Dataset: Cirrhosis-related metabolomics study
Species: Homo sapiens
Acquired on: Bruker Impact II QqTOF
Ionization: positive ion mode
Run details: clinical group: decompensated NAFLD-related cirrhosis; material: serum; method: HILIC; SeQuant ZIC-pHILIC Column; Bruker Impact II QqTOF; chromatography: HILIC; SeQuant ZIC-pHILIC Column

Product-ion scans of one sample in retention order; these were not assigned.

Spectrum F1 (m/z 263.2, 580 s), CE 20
[132.1,100]
[90.1,17]
[133.1,10]
[246.2,4]
[85.0,3]
[104.1,2]

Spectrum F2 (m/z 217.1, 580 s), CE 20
[104.1,100]
[85.0,38]
[70.1,23]

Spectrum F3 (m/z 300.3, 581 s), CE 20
[300.3,100]
[298.4,94]
[118.1,71]
[140.1,60]

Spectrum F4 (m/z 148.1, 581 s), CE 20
[148.1,100]

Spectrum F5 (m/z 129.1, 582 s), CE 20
[83.1,100]
[90.1,17]
[129.1,15]
[84.1,4]
[86.1,4]
[68.1,3]

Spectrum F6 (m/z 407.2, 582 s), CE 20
[151.1,100]
[279.1,17]
[154.1,6]
[152.1,6]

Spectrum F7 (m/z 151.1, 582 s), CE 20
[132.1,100]
[88.0,94]
[88.1,70]

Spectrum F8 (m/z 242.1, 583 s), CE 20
[129.1,100]
[132.1,31]
[83.1,27]
[114.1,10]
[90.1,7]
[130.1,6]

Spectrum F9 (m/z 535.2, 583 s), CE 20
[151.1,100]
[279.1,61]
[407.2,52]
[408.2,10]
[280.1,8]

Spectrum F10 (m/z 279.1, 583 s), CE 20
[129.1,100]
[151.1,37]

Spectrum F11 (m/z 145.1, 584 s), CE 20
[85.0,100]
[86.1,84]

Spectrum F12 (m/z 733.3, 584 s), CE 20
[733.3,100]
[184.1,64]

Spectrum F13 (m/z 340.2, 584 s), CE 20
[212.1,100]
[340.4,19]
[85.0,19]

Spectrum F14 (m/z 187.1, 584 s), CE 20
[132.1,100]
[83.1,63]
[129.1,56]
[90.1,43]

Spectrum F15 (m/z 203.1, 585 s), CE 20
[85.0,100]
[145.1,13]
[123.1,11]
[95.1,5]
[188.1,4]
[86.0,3]
[144.1,3]
[151.1,3]
[203.1,3]

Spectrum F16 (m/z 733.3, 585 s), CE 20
[733.3,100]
[184.1,32]

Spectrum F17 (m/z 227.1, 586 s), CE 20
[70.1,100]
[114.1,83]
[127.0,50]
[132.1,37]

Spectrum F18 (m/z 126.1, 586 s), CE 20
[83.1,100]
[66.0,3]
[126.1,2]

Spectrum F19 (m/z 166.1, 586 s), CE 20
[74.0,100]
[95.1,89]
[120.1,41]

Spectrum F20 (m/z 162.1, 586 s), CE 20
[162.1,100]
[103.0,42]
[85.0,24]
[102.1,17]

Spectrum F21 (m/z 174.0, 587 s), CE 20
[118.1,100]

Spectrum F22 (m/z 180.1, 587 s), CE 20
[85.0,100]
[136.1,33]
[91.1,32]
[69.0,30]

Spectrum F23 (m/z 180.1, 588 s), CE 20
[85.0,100]
[69.0,62]
[91.1,61]
[90.1,47]
[136.1,44]
[127.0,34]

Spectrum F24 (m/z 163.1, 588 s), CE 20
[103.0,100]
[85.0,64]
[102.1,60]
[74.0,40]
[163.1,16]

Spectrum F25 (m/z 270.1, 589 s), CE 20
[90.1,100]
[91.1,4]

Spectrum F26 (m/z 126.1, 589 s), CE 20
[83.1,100]
[126.1,7]
[66.0,5]

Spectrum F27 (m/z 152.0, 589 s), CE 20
[88.0,100]
[123.1,28]

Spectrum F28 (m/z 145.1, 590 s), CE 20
[85.0,100]
[69.0,50]
[97.0,48]
[86.1,39]

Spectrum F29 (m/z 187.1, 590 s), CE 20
[84.1,100]
[123.1,39]
[129.1,32]

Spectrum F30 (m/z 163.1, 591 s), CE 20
[103.0,100]
[85.0,65]
[102.1,50]
[74.0,41]

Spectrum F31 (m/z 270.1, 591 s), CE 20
[90.1,100]
[91.1,3]

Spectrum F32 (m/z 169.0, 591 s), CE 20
[169.0,100]
[141.0,33]
[96.0,30]
[70.0,28]
[124.1,23]
[152.0,21]
[98.0,20]
[126.0,20]
[95.1,13]
[123.1,12]

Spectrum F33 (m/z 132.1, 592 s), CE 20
[86.1,100]
[90.1,49]
[68.1,39]
[132.1,35]
[70.1,24]
[132.1,17]
[71.1,16]
[84.1,15]
[88.1,11]

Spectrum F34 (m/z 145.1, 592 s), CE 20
[85.0,100]
[69.0,71]
[87.0,47]
[86.1,46]

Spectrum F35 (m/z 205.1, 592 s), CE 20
[85.0,100]
[123.1,32]
[95.1,19]
[169.1,10]
[151.1,9]
[105.1,9]

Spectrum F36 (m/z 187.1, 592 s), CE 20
[84.1,100]
[123.1,51]

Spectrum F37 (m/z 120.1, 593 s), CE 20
[74.1,100]

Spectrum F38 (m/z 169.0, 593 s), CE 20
[169.0,100]
[141.0,41]
[96.0,29]
[126.0,23]
[152.0,22]
[70.0,22]
[98.0,14]
[124.1,12]
[69.0,8]
[124.0,7]
[96.1,5]
[95.1,4]
[142.0,4]

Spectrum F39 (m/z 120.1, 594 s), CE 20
[74.1,100]
[102.1,20]
[118.1,20]

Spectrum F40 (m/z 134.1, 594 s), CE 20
[71.1,100]
[70.1,87]
[88.1,49]
[86.1,43]
[86.1,17]
[68.1,15]
[90.1,14]

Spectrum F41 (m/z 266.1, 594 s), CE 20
[90.1,100]
[248.1,63]
[230.1,21]
[174.1,20]
[126.1,18]
[98.1,14]

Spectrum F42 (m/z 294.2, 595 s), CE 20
[90.1,100]
[276.2,68]
[230.1,39]
[169.1,33]
[187.1,27]
[123.1,26]
[116.1,25]
[114.1,23]
[86.1,19]
[151.1,17]

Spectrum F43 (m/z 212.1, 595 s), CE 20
[212.1,100]
[72.1,19]
[123.0,19]
[90.1,17]
[169.0,14]
[168.1,10]

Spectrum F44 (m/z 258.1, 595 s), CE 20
[90.1,100]
[127.1,54]

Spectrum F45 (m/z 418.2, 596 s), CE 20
[418.2,100]
[118.1,34]
[72.1,34]
[175.1,24]

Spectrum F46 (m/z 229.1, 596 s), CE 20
[70.1,100]
[169.0,81]
[132.1,21]
[229.1,20]
[141.0,16]

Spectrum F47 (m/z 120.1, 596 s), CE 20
[74.1,100]
[102.1,16]
[84.0,8]
[120.1,4]
[118.1,3]

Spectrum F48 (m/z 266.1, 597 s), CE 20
[248.1,100]
[90.1,49]
[98.1,35]
[230.1,30]
[174.1,24]

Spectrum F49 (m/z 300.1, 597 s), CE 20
[120.1,100]
[74.1,25]
[102.1,17]
[121.1,4]
[300.3,2]

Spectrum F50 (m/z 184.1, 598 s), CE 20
[169.0,100]

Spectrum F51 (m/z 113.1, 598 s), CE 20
[113.1,100]
[70.1,73]

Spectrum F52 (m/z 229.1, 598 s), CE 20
[70.1,100]
[169.0,68]
[229.1,22]

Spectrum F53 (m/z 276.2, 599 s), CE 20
[274.2,100]

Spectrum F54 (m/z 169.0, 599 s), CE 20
[169.0,100]
[141.0,40]
[152.0,32]
[70.0,24]
[96.0,21]
[98.0,16]
[126.0,16]
[124.1,13]
[69.0,11]
[95.1,8]
[124.0,8]
[109.1,5]
[96.1,5]

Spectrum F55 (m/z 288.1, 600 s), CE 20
[85.0,100]
[120.1,97]

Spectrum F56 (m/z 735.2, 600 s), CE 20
[616.2,100]
[617.2,46]
[733.3,44]

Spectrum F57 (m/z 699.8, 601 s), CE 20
[184.1,100]

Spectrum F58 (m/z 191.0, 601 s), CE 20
[84.1,100]
[127.1,100]

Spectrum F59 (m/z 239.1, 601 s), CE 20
[120.1,100]
[74.1,34]
[102.1,20]

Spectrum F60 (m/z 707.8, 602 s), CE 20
[699.3,100]
[177.1,74]
